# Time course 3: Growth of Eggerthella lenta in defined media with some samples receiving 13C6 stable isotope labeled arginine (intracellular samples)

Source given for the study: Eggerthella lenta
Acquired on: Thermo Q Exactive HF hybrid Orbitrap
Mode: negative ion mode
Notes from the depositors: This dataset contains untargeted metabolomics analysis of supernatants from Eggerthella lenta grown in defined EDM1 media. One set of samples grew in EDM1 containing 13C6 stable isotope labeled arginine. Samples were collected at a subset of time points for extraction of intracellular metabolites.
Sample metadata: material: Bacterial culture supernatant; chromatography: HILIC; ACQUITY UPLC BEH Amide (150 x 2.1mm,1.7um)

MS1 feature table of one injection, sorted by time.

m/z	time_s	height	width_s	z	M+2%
214.8202	242	1.6e4	6	-	-
167.8368	242	1.6e4	32	-	-
294.1794	242	9.8e3	14	-	-
127.8703	242	8.3e3	20	-	-
178.9041	242	8.2e3	27	-	-
201.8021	242	7.7e3	18	-	-
223.8725	242	7.7e3	14	-	-
184.9150	242	7.3e3	9	-	-
133.0121	242	6.9e3	5	-	-
383.8479	243	1.0e4	13	-	-
180.9731	243	1.0e4	23	-	-
103.9766	243	9.1e3	10	-	-
269.8451	243	8.9e3	23	-	-
178.9204	243	7.6e3	11	-	-
242.1765	243	7.5e3	5	-	-
404.8467	243	1.1e4	5	-	-
297.1533	243	8.0e3	9	-	-
333.8387	244	2.0e4	13	-	-
69.0063	244	6.9e3	8	-	-
113.0074	245	3.8e4	22	-	-
226.9787	245	1.5e4	8	-	-
281.9501	245	9.4e3	48	-	-
235.9940	246	9.4e3	22	-	-
316.8334	246	8.6e3	17	-	-
146.9422	246	7.8e3	8	-	-
377.0342	246	6.8e3	5	-	-
305.2159	247	1.6e4	9	-	-
223.8396	247	1.0e4	33	-	-
215.0100	247	1.0e4	13	-	-
390.8381	247	7.7e3	5	-	-
85.9997	248	7.9e4	58	-	-
265.8774	248	7.9e4	74	-	-
112.9638	248	4.0e4	22	-	-
100.9610	248	3.1e4	16	-	-
326.0368	248	2.4e4	110	-	-
238.8583	248	2.3e4	25	-	-
116.0125	248	8.4e3	32	-	-
391.8719	248	7.9e3	9	-	-
113.9890	249	5.4e4	38	-	-
116.0255	249	3.6e4	251	-	-
112.9993	249	2.4e4	204	-	-
291.2002	249	2.3e4	13	-	-
146.9704	249	1.9e4	17	-	-
114.9899	249	1.3e4	22	-	-
232.8590	249	1.1e4	16	-	-
241.9137	249	1.0e4	12	-	-
82.9720	249	8.5e3	16	-	-
116.0583	249	8.3e3	25	-	-
184.9023	249	7.3e3	7	-	-
91.0004	249	2.1e4	19	-	-
112.9810	249	1.8e4	14	-	-
231.8106	249	1.8e4	5	-	-
187.0976	249	1.5e4	41	-	-
136.8943	249	1.1e4	7	-	-
187.9291	249	8.6e3	4	-	-
162.9825	249	7.5e3	7	-	-
212.0634	250	1.2e4	7	-	-
231.8661	250	1.1e4	30	-	-
258.8296	250	9.8e3	5	-	-
277.1845	251	1.9e4	14	-	-
178.8153	251	1.8e4	8	-	-
233.8085	251	1.6e4	7	-	-
200.9992	251	1.1e4	8	-	-
119.0249	251	1.0e4	3	-	-
83.0252	251	9.4e3	13	-	-
165.9293	251	9.4e3	47	-	-
162.9400	251	9.4e3	14	-	-
193.0701	251	8.8e3	6	-	-
316.8745	251	7.1e3	6	-	-
347.8724	251	7.1e3	5	-	-
187.8575	252	2.6e4	5	-	-
176.8174	252	1.2e4	8	-	-
260.8279	252	1.1e4	6	-	-
186.9056	252	9.4e3	24	-	-
173.0820	252	9.0e3	14	-	-
127.0149	252	8.3e3	4	-	-
270.9429	252	7.9e3	14	-	-
113.0244	252	7.4e3	16	-	-
201.9062	253	7.7e3	15	-	-
236.9299	254	3.1e4	50	-	-
186.1137	254	1.4e4	45	-	-
277.8768	254	1.2e4	49	-	-
164.0354	254	1.2e4	41	-	-
367.8584	254	1.0e4	36	-	-
165.0226	255	3.4e4	22	-	-
214.9362	255	2.9e4	9	-	-
294.8967	255	2.5e4	49	-	-
187.9069	255	1.9e4	19	-	-
251.0596	255	1.4e4	37	-	-
146.9716	255	1.3e4	11	-	-
231.9947	255	1.2e4	30	-	-
385.8462	255	1.1e4	23	-	-
237.8865	255	7.6e3	17	-	-
130.0591	255	7.1e3	6	-	-
212.1295	255	1.6e4	10	-	-
136.8937	255	1.0e4	9	-	-
263.8822	255	7.8e3	7	-	-
150.9163	256	8.2e3	8	-	-
128.0380	256	7.5e3	6	-	-
214.8249	257	2.8e4	10	-	-
